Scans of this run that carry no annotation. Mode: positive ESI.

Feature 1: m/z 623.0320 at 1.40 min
331.939 10
393.961 17
413.968 9
415.965 10
455.980 17
475.988 17
477.983 32
540.003 82
558.015 27
623.032 100

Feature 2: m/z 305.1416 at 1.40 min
134.044 4
135.009 4
144.012 5
178.972 4
200.138 12
215.098 5
243.154 6
263.884 4
303.131 10
305.141 100

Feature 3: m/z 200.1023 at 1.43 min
96.038 22
97.024 5
115.014 5
152.075 7
154.036 7
174.937 5
174.956 7
176.950 7
184.011 5
200.103 100

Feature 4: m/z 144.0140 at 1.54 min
85.974 3
111.982 38
112.990 100
113.994 9
114.986 4
126.000 28
144.014 28

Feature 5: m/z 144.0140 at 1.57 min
84.966 4
85.974 3
111.982 36
112.990 100
113.993 8
114.987 3
126.001 26
144.014 29

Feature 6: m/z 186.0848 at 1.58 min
82.020 22
83.005 5
83.023 3
91.008 2
94.023 2
100.033 4
110.056 3
120.973 2
138.058 4
186.085 100

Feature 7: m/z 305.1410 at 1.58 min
119.049 5
149.064 4
171.046 5
173.060 4
200.139 14
201.138 4
203.051 4
227.156 6
303.131 12
305.141 100

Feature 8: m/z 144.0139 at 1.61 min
80.004 4
111.982 35
112.990 100
113.994 5
126.001 23
144.014 27

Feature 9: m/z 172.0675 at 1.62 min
68.001 9
90.860 9
95.008 8
98.943 13
104.008 8
131.895 8
138.983 27
150.935 8
155.028 18
172.067 100

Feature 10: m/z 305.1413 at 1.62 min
95.043 3
133.040 4
135.010 4
184.942 4
200.138 18
201.143 4
212.990 3
227.153 7
303.122 7
305.142 100

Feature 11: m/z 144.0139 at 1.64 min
111.982 35
112.990 100
113.994 6
114.987 3
126.000 22
144.015 32

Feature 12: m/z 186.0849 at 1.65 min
82.020 24
83.004 4
94.023 3
100.034 8
110.060 2
120.969 2
123.040 2
138.057 4
174.954 2
186.085 100

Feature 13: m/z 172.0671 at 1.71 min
68.000 9
90.859 13
98.940 19
104.007 14
108.871 9
120.972 10
128.014 8
138.984 17
155.028 26
172.067 100

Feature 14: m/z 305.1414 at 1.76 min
131.125 3
135.044 4
147.047 5
188.082 3
190.099 3
191.064 3
200.138 24
287.150 3
303.127 5
305.142 100

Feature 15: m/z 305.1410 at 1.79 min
97.060 3
133.068 3
135.044 3
145.068 3
148.043 3
157.072 3
200.138 20
201.142 5
303.127 8
305.142 100

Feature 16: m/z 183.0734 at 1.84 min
79.009 32
82.020 77
83.004 40
95.044 57
97.926 77
100.033 30
113.925 95
131.938 100
159.937 47
181.049 31

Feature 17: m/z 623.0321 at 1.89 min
393.960 20
413.969 12
415.965 14
455.981 17
475.987 21
477.983 32
540.003 89
541.005 11
558.014 31
623.032 100

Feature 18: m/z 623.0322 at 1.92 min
331.940 11
393.961 21
413.969 12
415.963 12
455.981 17
475.987 20
477.984 36
540.003 91
558.013 31
623.033 100

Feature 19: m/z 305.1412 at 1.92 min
123.043 3
134.063 3
137.024 3
151.044 4
173.065 4
174.066 3
243.090 3
287.099 3
303.125 16
305.141 100

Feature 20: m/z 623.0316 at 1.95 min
331.939 10
393.961 17
413.968 12
415.963 11
455.982 15
475.988 18
477.984 31
540.003 83
558.015 28
623.032 100

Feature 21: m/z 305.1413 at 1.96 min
126.017 2
133.064 3
137.062 3
139.021 2
159.070 3
175.050 3
195.081 2
303.127 10
303.158 4
305.142 100

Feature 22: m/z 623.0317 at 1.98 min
393.960 20
413.968 13
415.964 11
455.980 17
475.987 20
477.983 33
540.003 93
541.005 12
558.013 28
623.032 100

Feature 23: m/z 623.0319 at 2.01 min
331.940 10
393.960 18
413.968 12
415.963 12
455.981 19
475.988 18
477.983 34
540.003 88
558.014 30
623.032 100

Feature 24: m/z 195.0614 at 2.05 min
91.012 10
105.004 12
110.032 16
132.045 10
132.924 20
133.066 14
138.032 100
139.033 13
150.935 23
195.061 16

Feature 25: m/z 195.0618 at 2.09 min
83.015 13
105.029 10
107.042 6
110.031 17
123.007 7
132.923 7
133.063 10
138.031 100
150.935 18
195.062 23

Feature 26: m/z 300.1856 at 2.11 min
73.016 8
89.016 100
97.022 7
101.017 8
108.988 8
113.021 9
133.050 48
141.020 12
177.082 19
283.161 9

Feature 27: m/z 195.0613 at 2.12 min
83.014 6
91.010 5
105.029 5
110.031 19
123.006 9
133.065 6
138.031 100
139.033 6
150.936 11
195.062 24

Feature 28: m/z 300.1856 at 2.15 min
87.000 7
89.016 100
107.031 4
133.050 55
151.063 3
177.084 15
195.095 7
283.158 10

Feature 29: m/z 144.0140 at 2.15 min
80.003 4
98.985 5
111.982 32
112.990 100
113.994 6
114.985 3
126.000 27
144.014 27

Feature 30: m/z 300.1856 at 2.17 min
87.000 4
89.016 100
133.050 57
177.083 11
239.128 4
283.159 8

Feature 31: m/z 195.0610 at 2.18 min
83.014 5
91.011 3
110.032 20
123.005 11
138.031 100
139.035 5
195.062 31

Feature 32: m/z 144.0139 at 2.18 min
80.002 4
84.965 3
111.982 36
112.990 100
113.994 8
114.987 4
126.000 30
144.014 32

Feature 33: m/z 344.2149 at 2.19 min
89.016 100
120.043 9
133.051 89
141.022 7
144.020 8
145.067 7
173.070 7
177.083 17
242.154 12
327.187 10

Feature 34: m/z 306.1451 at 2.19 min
202.084 12
217.110 10
230.083 9
245.107 60
246.111 11
255.091 9
258.080 9
273.106 25
304.181 10
306.145 100

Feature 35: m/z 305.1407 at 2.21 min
123.041 8
204.090 6
230.089 6
245.106 20
255.094 9
261.103 6
273.102 6
303.121 15
303.163 13
305.142 100

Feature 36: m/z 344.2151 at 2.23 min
86.052 4
87.000 8
89.016 100
90.019 4
133.050 63
134.055 6
141.021 5
177.082 20
242.154 5
327.188 6

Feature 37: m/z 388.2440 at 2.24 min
86.052 6
86.999 12
89.016 80
90.019 6
120.043 7
133.050 100
134.053 6
177.085 31
371.215 8
386.206 6

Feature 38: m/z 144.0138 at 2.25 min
84.965 3
85.973 3
111.982 27
112.990 100
113.993 7
126.001 17
144.014 25

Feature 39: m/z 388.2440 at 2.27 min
86.052 8
89.016 96
90.018 5
133.050 100
134.054 5
173.099 7
177.084 30
178.086 5
327.188 6
371.216 8

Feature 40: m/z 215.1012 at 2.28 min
91.011 8
110.056 10
126.002 9
140.016 30
150.937 20
167.032 29
168.951 8
185.044 100
186.047 11
215.101 24

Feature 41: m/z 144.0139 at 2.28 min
98.984 3
111.982 41
112.990 100
113.994 8
114.986 6
126.001 24
144.014 26

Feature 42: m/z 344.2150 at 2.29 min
86.053 10
86.999 11
89.015 100
90.019 9
133.050 71
177.083 14
228.136 7
242.159 10
327.188 7
344.213 7

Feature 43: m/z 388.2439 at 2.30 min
86.051 6
89.016 100
90.019 5
107.030 4
133.050 99
134.054 7
177.084 26
327.188 4
371.217 9
386.182 4

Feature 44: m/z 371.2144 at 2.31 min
86.052 5
87.001 6
89.016 100
90.019 4
99.001 7
117.016 26
133.051 66
135.046 7
173.043 6
177.083 11

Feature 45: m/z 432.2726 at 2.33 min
89.016 97
122.032 4
132.009 8
133.050 100
134.053 5
173.100 4
177.083 38
178.088 4
221.115 8
415.244 10

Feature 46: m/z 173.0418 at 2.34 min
95.007 3
104.009 35
105.006 5
128.013 33
145.042 9
155.028 100
156.032 14
173.041 22

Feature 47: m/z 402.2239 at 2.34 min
86.999 25
89.016 48
102.998 100
103.034 5
131.033 11
133.051 40
147.033 10
175.069 5
177.083 18
191.065 4

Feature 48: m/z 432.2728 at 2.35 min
87.000 5
89.016 90
90.019 5
133.050 100
134.054 7
177.083 34
221.115 4
415.246 9

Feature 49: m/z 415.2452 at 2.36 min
86.999 6
89.016 100
102.998 14
107.029 4
117.016 17
131.034 3
133.050 71
134.055 6
177.083 16

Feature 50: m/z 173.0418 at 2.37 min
104.009 39
105.007 4
128.013 34
145.042 7
155.029 100
156.031 11
173.041 16

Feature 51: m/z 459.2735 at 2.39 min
87.000 13
89.016 100
90.020 5
102.998 55
117.016 21
131.035 6
133.050 98
134.054 8
147.033 9
177.083 21

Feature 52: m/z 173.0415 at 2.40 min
95.007 4
104.009 40
105.009 5
128.013 28
129.015 4
145.042 8
155.028 100
156.032 13
173.042 20

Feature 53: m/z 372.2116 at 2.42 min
89.016 21
102.999 4
117.016 100
118.019 7
133.050 14
161.050 4
177.084 5
313.085 4

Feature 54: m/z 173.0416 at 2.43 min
95.006 3
104.009 39
105.009 5
128.013 30
129.016 4
145.042 10
155.028 100
156.032 12
173.042 23

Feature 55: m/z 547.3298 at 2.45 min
86.999 15
89.016 83
102.998 100
117.017 44
133.051 84
141.020 18
147.032 24
173.051 19
177.083 29
213.089 14

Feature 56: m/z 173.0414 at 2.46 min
95.006 4
104.008 32
105.009 5
128.013 31
129.017 3
145.042 8
155.028 100
156.031 13
173.042 23

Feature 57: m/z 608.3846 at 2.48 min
87.000 10
89.016 44
102.998 13
117.016 18
133.051 100
136.040 13
173.042 12
177.083 27
331.098 10
591.360 13

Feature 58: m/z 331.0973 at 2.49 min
211.062 9
243.037 4
244.045 18
245.048 3
272.079 2
285.089 4
315.066 3
316.072 31
317.075 6
331.098 100

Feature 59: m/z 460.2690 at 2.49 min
87.000 5
89.016 26
102.998 12
117.016 100
118.021 4
133.050 17
161.050 7
173.043 5
177.084 6
460.266 5

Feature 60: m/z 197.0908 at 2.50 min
91.011 36
93.026 20
105.030 52
107.044 40
117.031 14
119.047 14
133.066 100
161.064 22
167.004 26
179.079 22

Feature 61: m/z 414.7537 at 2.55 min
72.981 11
86.999 13
89.016 76
102.026 13
102.998 29
117.016 11
124.043 13
133.050 100
135.047 12
177.083 29

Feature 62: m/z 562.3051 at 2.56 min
87.000 5
89.015 12
102.998 45
117.016 100
118.021 6
133.050 18
147.032 6
161.050 11
177.083 6
213.089 5

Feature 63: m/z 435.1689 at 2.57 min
89.016 11
93.011 12
106.025 8
132.009 100
133.012 7
133.050 8
150.022 15
225.079 10
269.073 8
325.104 7

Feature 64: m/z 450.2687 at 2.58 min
89.016 100
102.998 66
117.017 39
124.045 25
132.009 30
133.051 91
177.081 39
430.323 29
448.214 25
450.271 44

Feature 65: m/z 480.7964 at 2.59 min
89.016 54
102.998 32
117.016 14
124.044 11
133.050 100
134.053 11
137.025 26
177.083 42
181.058 14
479.246 23

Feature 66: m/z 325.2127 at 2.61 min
84.036 19
86.052 44
91.011 100
92.014 8
107.045 4
148.079 4
161.065 5
233.143 84
234.145 11
325.213 10

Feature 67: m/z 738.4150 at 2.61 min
89.016 11
102.998 42
117.016 100
133.050 21
147.032 12
155.038 9
161.050 26
177.083 7
235.095 8
738.414 14

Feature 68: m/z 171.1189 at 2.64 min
71.996 100
83.040 19
89.027 35
95.041 9
109.061 7
111.008 17
128.022 14
130.027 6
155.030 14
171.121 22

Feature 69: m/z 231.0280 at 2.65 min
80.987 6
81.996 49
102.927 6
112.966 55
128.947 16
146.960 100
148.956 7
174.033 8
188.056 6
189.060 10

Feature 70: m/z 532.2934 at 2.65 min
89.016 6
102.998 5
117.016 100
118.020 4
126.997 4
133.050 12
161.051 11
163.044 4
216.059 5
532.296 4

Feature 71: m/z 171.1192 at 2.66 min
71.996 100
83.040 23
89.026 16
91.010 4
104.010 5
111.004 7
115.016 4
155.027 7
171.120 11

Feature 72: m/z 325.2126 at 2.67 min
84.035 20
86.052 31
91.011 100
92.014 7
112.036 4
133.029 5
157.069 4
233.143 90
234.147 13
325.214 9

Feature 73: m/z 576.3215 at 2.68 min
89.016 30
102.998 11
117.016 100
133.051 32
155.039 11
161.052 15
175.081 11
177.084 13
574.283 12
576.313 10

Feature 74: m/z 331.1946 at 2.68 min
105.030 10
109.025 11
135.047 10
147.046 10
155.052 10
157.067 10
159.047 10
187.083 10
329.170 11
331.196 100

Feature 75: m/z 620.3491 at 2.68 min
117.016 33
331.939 9
393.961 19
413.968 15
415.964 12
455.980 15
475.987 21
477.983 40
540.003 100
558.014 32

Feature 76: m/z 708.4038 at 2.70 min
89.016 4
117.016 100
118.020 5
133.050 7
155.039 8
161.049 14
325.211 4
708.407 8

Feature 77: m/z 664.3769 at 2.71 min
89.016 36
102.998 18
117.016 100
133.050 92
155.038 46
173.050 22
177.082 22
213.088 17
325.218 20
662.392 20

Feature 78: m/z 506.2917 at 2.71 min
89.016 20
117.016 20
121.027 15
133.050 29
135.045 18
147.047 10
161.065 20
163.045 100
164.047 10
207.077 32

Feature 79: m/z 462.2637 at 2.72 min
117.017 100
123.042 45
137.061 46
147.047 57
151.044 57
153.058 47
161.064 73
163.044 61
177.064 46
399.230 56

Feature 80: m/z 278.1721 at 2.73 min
91.011 44
105.029 57
117.032 66
155.054 42
179.057 39
191.059 100
205.076 58
218.085 72
233.111 89
278.172 45

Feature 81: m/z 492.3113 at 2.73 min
89.016 21
117.017 14
133.029 53
133.050 28
147.047 23
175.082 100
201.102 17
219.115 46
252.859 12
278.172 27

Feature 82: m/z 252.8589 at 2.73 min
93.002 5
144.918 11
146.917 11
171.934 73
172.935 4
173.932 71
223.847 6
225.845 11
250.861 37
252.859 100

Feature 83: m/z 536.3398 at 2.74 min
89.015 23
133.029 59
133.050 39
147.048 24
175.083 100
176.086 12
177.083 13
201.102 14
219.115 43
278.173 40

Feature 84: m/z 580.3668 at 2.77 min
89.016 24
117.016 18
133.051 44
175.082 23
233.109 21
261.128 35
278.173 100
279.176 32
305.159 20
495.250 23

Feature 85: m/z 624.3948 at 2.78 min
278.173 5
477.985 5
540.003 13
558.015 5
622.029 100

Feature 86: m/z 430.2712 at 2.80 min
133.030 29
161.065 60
187.084 36
219.114 20
227.121 25
245.133 33
289.162 26
311.169 21
377.223 25
395.232 100

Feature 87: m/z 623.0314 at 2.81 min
393.960 17
413.968 11
415.964 10
455.983 18
475.988 19
477.983 32
540.003 87
541.006 10
558.015 28
623.033 100

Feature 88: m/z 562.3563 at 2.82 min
89.016 32
133.029 22
133.050 53
161.065 85
177.084 19
187.084 23
245.133 100
289.163 66
527.319 50
528.322 17

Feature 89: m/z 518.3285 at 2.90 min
89.016 5
129.055 100
130.058 9
133.029 11
133.050 7
161.065 12
245.133 9
289.163 12
483.290 5
493.272 9

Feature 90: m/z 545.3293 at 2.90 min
89.016 13
129.055 100
130.058 9
133.029 23
133.050 18
161.065 35
231.116 15
245.133 13
275.148 7
289.163 18

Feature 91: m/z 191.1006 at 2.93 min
91.011 48
92.015 3
109.025 17
118.027 3
119.012 100
120.016 4

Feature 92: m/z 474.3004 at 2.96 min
121.027 39
133.050 31
143.072 83
161.065 97
187.084 31
189.064 40
227.120 57
245.132 100
289.163 78
439.263 48

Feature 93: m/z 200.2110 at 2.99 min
91.012 13
95.043 11
96.048 7
117.033 16
141.036 8
142.041 9
152.027 7
154.032 6
198.159 100
200.212 32

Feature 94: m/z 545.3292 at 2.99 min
89.015 30
117.016 86
133.051 49
161.064 95
192.111 48
214.228 100
227.120 47
245.132 79
289.163 50
543.295 28

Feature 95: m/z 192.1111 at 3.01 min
91.011 53
92.014 4
109.025 22
118.028 4
119.012 100
120.015 8
192.112 11

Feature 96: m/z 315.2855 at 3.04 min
254.228 100
255.231 16
298.258 10

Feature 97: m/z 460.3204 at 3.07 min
89.016 32
121.027 18
133.029 61
133.050 49
147.047 29
161.065 57
175.083 100
219.115 49
355.200 45
369.216 62

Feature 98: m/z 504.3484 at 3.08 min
89.016 35
133.029 48
133.050 50
147.047 23
161.065 55
175.083 100
177.084 19
219.114 57
399.228 30
413.245 40

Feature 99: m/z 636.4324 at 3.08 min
89.016 47
133.029 41
133.050 100
161.065 44
175.083 99
177.084 47
219.114 82
263.145 25
545.330 46
636.432 23

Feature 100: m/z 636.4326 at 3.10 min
89.016 36
117.016 25
133.029 38
133.050 100
161.065 42
175.082 77
177.083 33
219.115 60
245.133 26
545.329 24

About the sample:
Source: Pseudo-nitzschia multistriata
MS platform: impact HD
Study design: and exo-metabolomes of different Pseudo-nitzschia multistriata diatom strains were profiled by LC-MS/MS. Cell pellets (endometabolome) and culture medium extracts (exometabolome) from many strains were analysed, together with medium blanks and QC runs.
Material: culture supernatant (exometabolome)
Extract: methanol; C18 solid phase extraction
Project: Pseudo-nitzschia multistriata
Repository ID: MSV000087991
